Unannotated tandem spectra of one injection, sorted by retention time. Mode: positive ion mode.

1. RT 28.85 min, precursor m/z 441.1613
98.9871(999)
352.1161(420)
385.1850(163)
158.9630(121)
381.2040(74)
110.9891(61)
329.1460(51)
181.0390(48)
315.2310(44)
68.9930(41)

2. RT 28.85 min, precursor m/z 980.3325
355.0800(999)
359.0270(498)
299.0050(260)
285.0570(254)
429.1700(106)
166.9480(102)
340.9940(100)
239.1060(84)
281.1141(79)
414.8811(65)

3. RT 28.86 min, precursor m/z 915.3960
633.4830(999)
631.6200(592)
869.6171(518)
686.4291(449)
305.8351(419)
631.2980(398)
85.9040(387)
104.0891(344)
632.5311(319)
493.9790(248)

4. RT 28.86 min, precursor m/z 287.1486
269.2271(999)
98.9990(971)
111.0830(966)
69.0130(811)
161.0530(542)
125.0120(511)
62.9540(496)
57.0230(449)
120.9970(345)
83.0230(340)

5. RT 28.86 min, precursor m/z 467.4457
67.0301(999)
113.0981(972)
85.0680(562)
95.0780(297)
131.0160(264)
355.6750(180)
71.0100(153)
369.6670(108)
56.9411(91)
81.0990(77)

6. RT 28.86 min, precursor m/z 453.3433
453.3430(999)
435.4420(362)
209.0891(58)
335.0590(57)
70.9720(57)
80.9970(51)
100.0721(47)
210.1740(41)
69.0120(40)
149.0270(40)

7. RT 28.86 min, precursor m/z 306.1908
99.1111(999)
73.0380(263)
113.0770(204)
264.2160(167)
88.0720(130)
57.0821(123)
111.1081(114)
204.0270(106)
84.9391(105)
81.0880(101)

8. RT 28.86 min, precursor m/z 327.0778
239.0070(999)
221.0721(808)
225.0150(390)
98.9860(207)
233.9801(108)
57.0170(106)
73.0131(83)
68.9840(54)
251.9641(52)
91.0610(52)

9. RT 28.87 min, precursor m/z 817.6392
184.1151(999)
185.0961(369)
186.0610(224)
86.0970(52)
186.9630(29)
758.6641(21)
125.0610(20)

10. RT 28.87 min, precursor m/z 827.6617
184.0520(999)
184.9841(181)
186.0780(114)
86.0581(66)
768.5420(49)
162.9301(22)

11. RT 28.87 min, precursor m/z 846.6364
184.0090(999)
185.0381(155)
790.6310(104)
162.9220(40)
666.6620(31)
125.0480(25)

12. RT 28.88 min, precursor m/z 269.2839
99.0100(999)
54.9740(258)
56.9950(126)
81.0270(106)
68.9741(102)
95.0740(92)
82.9731(76)
71.0380(74)
125.0660(71)
97.1120(68)

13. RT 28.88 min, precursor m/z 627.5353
341.3120(999)
95.0571(286)
515.4940(218)
571.4670(195)
80.9960(191)
71.0790(185)
109.0920(164)
91.0181(160)
85.0520(144)
203.1910(130)

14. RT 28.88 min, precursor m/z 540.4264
340.3420(999)
123.0990(246)
133.1150(91)
522.5081(77)
283.2970(77)
285.2261(74)
88.9630(68)
301.9991(63)
301.2910(62)
300.9051(62)

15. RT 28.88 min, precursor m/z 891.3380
283.8100(999)
808.7620(955)
315.2780(801)
625.5571(717)
316.0521(472)
314.2161(442)
184.1070(438)
876.3940(342)
650.7170(321)
104.0690(310)

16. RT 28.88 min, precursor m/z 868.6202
811.5991(999)
687.5261(987)
184.0780(963)
146.9371(316)
665.6511(171)
631.5510(141)
282.2330(110)
524.1990(89)
518.3270(87)
852.6380(83)

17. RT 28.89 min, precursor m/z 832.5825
649.5950(999)
184.0531(946)
773.6240(333)
146.9780(157)
86.0561(147)
627.6370(115)
355.1570(64)
341.2170(47)
299.1700(33)
650.4130(28)

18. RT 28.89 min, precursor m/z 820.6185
184.0690(999)
761.6240(155)
637.5941(76)
86.0580(74)
615.6630(35)
146.9240(34)
125.0200(28)
184.9330(24)

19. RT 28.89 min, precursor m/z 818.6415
184.0670(999)
759.5551(190)
185.0491(173)
186.0560(125)
635.6030(104)
86.0370(86)
187.0490(40)
146.9290(29)
613.6201(24)

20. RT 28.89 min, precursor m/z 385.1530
226.9740(999)
225.0150(624)
240.8990(480)
149.0320(340)
223.0551(256)
221.1160(254)
91.0261(226)
301.0491(222)
238.9860(201)
226.1470(183)

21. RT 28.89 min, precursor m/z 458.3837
127.0650(999)
308.2900(772)
181.0630(323)
152.8500(225)
203.1920(224)
199.0271(188)
109.0901(177)
202.8630(177)
185.0211(164)
315.2681(141)

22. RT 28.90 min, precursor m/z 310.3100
101.0480(999)
58.9771(796)
56.9190(349)
97.1180(224)
123.0840(168)
70.9670(152)
275.2820(149)
83.0680(146)
116.9641(128)
292.2970(124)

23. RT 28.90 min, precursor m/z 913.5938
684.5280(999)
184.1560(744)
631.4250(594)
86.1021(375)
446.2241(331)
629.1680(315)
629.6080(205)
867.5621(176)
268.0500(134)
685.0140(104)

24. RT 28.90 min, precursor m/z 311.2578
239.0260(999)
221.1310(721)
225.0090(380)
311.2621(336)
91.1040(231)
73.0331(150)
68.9561(149)
57.0550(144)
97.0891(119)
71.0640(85)

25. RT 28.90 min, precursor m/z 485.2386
337.0521(999)
485.2430(945)
419.1610(877)
254.9660(618)
421.2130(411)
268.9120(310)
113.0280(302)
339.0340(259)
270.9650(227)
67.0370(204)

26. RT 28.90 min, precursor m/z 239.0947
221.8430(999)
222.2240(951)
91.0840(719)
158.0330(521)
57.0350(456)
184.0350(423)
73.0020(382)
130.0591(375)
92.0321(335)
211.9081(332)

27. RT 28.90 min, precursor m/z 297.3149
227.0110(999)
225.1640(338)
56.9730(294)
91.0581(270)
54.8960(222)
72.9530(209)
283.0060(192)
226.1290(183)
69.0520(177)
71.0050(165)

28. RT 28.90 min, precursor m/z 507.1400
122.9871(999)
104.1230(976)
381.8060(398)
184.0520(355)
124.0180(274)
412.1631(233)
423.8670(224)
465.8751(112)
353.9221(112)
381.3230(109)

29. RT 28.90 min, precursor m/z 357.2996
287.0481(999)
73.0561(860)
91.0981(658)
57.0620(486)
284.8750(319)
339.3531(315)
95.1010(202)
75.0810(175)
268.9470(162)
135.0441(162)

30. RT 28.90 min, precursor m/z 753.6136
184.1030(999)
185.0921(285)
186.1040(112)
570.5850(76)

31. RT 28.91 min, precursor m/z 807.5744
184.1720(999)
624.6300(781)
748.6160(470)
185.0320(147)
86.0920(109)
146.9621(63)
602.6080(27)

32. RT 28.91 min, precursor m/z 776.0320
510.9720(999)
184.0470(740)
468.8200(619)
715.9761(578)
426.7581(492)
578.9711(460)
542.9091(449)
316.3430(435)
605.9451(414)
483.8440(356)

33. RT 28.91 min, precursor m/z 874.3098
315.3491(999)
314.3660(629)
184.0390(265)
185.0220(51)
314.9691(41)
86.0980(38)
104.0440(30)
315.8730(25)

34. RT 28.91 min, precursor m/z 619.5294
601.5820(999)
527.5810(458)
545.4960(367)
339.2291(270)
109.1470(232)
81.0681(223)
263.1760(186)
83.0321(165)
337.4040(150)
97.0260(129)

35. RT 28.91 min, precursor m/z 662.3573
627.4490(999)
337.3080(501)
365.2480(474)
545.2661(392)
407.1490(108)
81.0690(108)
159.0190(105)
95.0950(80)
645.7250(61)
645.3340(59)

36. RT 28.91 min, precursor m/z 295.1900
225.0390(999)
73.0331(219)
91.0630(210)
226.9921(188)
56.9921(57)
229.0200(21)

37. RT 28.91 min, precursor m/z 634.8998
339.3441(999)
337.3080(928)
601.5660(767)
95.1320(110)
263.2880(91)
81.0021(71)
97.1080(64)
83.0031(60)
66.9731(57)
265.1780(56)

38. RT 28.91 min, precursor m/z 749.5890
625.6191(999)
184.0300(911)
146.9120(356)
603.5420(219)
185.0690(130)
186.1810(80)
608.4340(58)
625.1810(54)
608.8221(30)
386.4060(29)

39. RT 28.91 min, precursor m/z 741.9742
184.0780(999)
536.9390(587)
509.8710(425)
618.8170(273)
494.8790(194)
186.0320(142)
452.9230(130)
523.9031(130)
410.7511(129)
185.0590(110)

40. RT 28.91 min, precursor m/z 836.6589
184.1040(999)
653.6440(392)
777.5781(199)
146.9241(154)
631.6981(104)
185.0251(31)
652.6320(23)
124.9980(23)

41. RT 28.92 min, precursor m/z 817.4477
184.0441(999)
185.0390(307)
186.0621(204)
86.1220(44)
758.5941(42)
634.6641(26)
187.0570(23)

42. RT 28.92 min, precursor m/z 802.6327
621.5010(999)
183.9691(697)
745.5250(335)
146.9200(218)
86.0861(152)
599.5560(113)
551.3541(112)
184.9890(100)
607.3630(93)
495.2800(85)

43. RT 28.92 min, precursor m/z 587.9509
356.8460(999)
398.7690(384)
441.0090(292)
455.8140(288)
413.6591(251)
371.7950(245)
440.7031(220)
439.7870(126)
371.4080(122)
284.6900(103)

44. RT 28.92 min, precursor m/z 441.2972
98.9970(999)
351.9970(341)
381.3091(254)
385.1801(238)
159.0370(197)
329.0050(184)
109.1151(147)
95.1151(126)
181.1220(112)
265.1840(105)

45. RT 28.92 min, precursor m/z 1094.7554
250.2121(999)
236.2790(393)
590.4590(329)
590.7710(275)
782.4731(260)
184.0401(237)
882.7580(176)
598.6750(169)
263.9860(154)
1076.7350(145)

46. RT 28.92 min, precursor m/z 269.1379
98.9440(999)
57.0300(800)
99.9641(580)
71.1010(394)
158.0290(344)
55.0200(321)
69.0420(310)
88.1040(204)
228.1170(202)
111.0560(165)

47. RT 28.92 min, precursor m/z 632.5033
283.2130(999)
339.1870(251)
335.2500(226)
279.1291(185)
338.1860(152)
447.3030(146)
391.1560(110)
227.1700(83)
282.3350(60)
282.0181(47)

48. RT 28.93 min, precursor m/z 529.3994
184.0101(999)
104.0881(695)
529.4031(575)
511.4710(184)
102.1101(56)
346.3070(40)
258.0570(31)

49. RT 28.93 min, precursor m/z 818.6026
184.0570(999)
759.5931(251)
635.5420(153)
185.1430(125)
186.0510(115)
86.1110(74)
124.9260(33)
613.6970(32)
146.9710(27)

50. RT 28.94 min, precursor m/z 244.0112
54.9961(999)
73.0250(395)
159.9211(194)
226.1391(127)
216.1370(83)
112.0011(67)
113.9961(63)
198.1680(55)
84.9511(53)
162.0690(49)

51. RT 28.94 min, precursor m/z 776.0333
184.1131(999)
387.3651(466)
512.9240(188)
544.7810(146)
717.9810(137)
184.9960(134)
470.9220(128)
392.3600(127)
580.8701(121)
516.8400(106)

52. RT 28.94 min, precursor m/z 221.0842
148.9720(999)
73.0210(241)
91.0311(209)
92.9380(105)
208.9700(92)
74.9720(90)
56.9791(67)
121.1010(63)
95.0520(54)
139.1250(42)

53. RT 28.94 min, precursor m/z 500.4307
74.0220(999)
444.2210(181)
203.1060(151)
102.0850(74)
314.2010(64)
444.6770(60)
185.0700(44)
111.0580(38)
387.0720(38)
443.9081(37)

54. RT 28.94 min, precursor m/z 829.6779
184.0090(999)
646.5240(335)
770.5580(162)
86.0140(102)
146.9020(94)
184.9850(62)
645.5410(54)
624.6260(49)

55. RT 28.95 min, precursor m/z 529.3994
184.1281(999)
104.0581(738)
184.9750(332)
105.0841(243)
512.4041(235)
264.2790(212)
369.2801(166)
86.0900(82)
102.0360(49)
495.4901(42)

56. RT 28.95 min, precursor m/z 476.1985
142.0540(999)
223.0010(535)
227.0800(492)
241.2450(489)
239.9970(464)
148.9450(420)
298.0551(393)
225.0630(391)
299.9020(391)
302.1170(375)

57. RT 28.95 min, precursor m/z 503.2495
283.2180(999)
282.2170(630)
227.0260(530)
279.1740(406)
419.1780(367)
338.2440(343)
337.1010(284)
56.9491(252)
298.9791(235)
421.2210(184)

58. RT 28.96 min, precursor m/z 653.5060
597.5350(999)
541.3881(982)
485.2600(132)
119.0900(94)
635.5680(92)
457.1190(77)
471.3210(71)
541.0450(58)
429.2310(58)
82.9811(54)

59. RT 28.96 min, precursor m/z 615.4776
283.1490(999)
339.2880(263)
279.1030(258)
282.1990(200)
227.1151(195)
338.3450(193)
335.1790(145)
165.0541(62)
391.2271(45)
395.2300(38)

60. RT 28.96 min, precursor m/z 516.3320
102.1060(999)
119.1550(333)
327.3630(223)
355.3510(220)
460.3090(197)
85.0410(159)
404.2971(140)
127.0450(91)
87.9621(59)
155.0100(47)

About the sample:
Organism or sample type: Homo sapiens
Mass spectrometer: Orbitrap Eclipse
Preparation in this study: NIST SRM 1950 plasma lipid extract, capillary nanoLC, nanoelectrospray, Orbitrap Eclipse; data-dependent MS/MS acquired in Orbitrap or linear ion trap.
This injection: method: MS/MS in quadrupole linear ion trap; material: plasma (NIST SRM 1950 reference material)
Project: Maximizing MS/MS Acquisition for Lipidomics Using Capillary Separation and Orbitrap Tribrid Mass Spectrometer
